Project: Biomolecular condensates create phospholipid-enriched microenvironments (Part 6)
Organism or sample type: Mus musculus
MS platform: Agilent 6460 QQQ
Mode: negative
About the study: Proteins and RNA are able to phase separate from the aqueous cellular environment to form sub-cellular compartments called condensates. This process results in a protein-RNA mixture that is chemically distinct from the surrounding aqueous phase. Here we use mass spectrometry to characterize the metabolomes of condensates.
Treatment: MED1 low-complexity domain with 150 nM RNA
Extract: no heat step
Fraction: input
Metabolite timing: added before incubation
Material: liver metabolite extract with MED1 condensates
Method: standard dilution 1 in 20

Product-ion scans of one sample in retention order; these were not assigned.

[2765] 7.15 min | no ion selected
255.2000 100

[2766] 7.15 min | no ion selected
255.2000 100

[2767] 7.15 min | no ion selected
255.2000 100

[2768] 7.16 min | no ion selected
255.2000 100

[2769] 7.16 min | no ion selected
288.2900 100

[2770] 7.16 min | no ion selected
241.2000 100

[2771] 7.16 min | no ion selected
241.0000 100

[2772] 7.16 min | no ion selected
255.2000 100

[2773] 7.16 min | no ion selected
255.2000 100

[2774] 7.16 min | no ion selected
255.2000 100

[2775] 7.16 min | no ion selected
255.2000 100

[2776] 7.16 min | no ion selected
288.2900 100

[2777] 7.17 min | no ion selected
241.2000 100

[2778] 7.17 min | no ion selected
241.0000 100

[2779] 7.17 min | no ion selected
255.2000 100

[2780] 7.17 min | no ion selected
255.2000 100

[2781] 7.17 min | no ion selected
255.2000 100

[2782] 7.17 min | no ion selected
255.2000 100

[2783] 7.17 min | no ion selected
288.2900 100

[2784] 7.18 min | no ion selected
241.2000 100

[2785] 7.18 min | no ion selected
241.0000 100

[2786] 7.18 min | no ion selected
255.2000 100

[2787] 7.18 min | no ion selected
255.2000 100

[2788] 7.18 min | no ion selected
255.2000 100

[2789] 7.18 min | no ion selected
255.2000 100

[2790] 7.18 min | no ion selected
288.2900 100

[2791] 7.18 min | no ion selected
241.2000 100

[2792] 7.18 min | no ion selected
241.0000 100

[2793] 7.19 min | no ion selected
255.2000 100

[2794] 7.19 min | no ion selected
255.2000 100
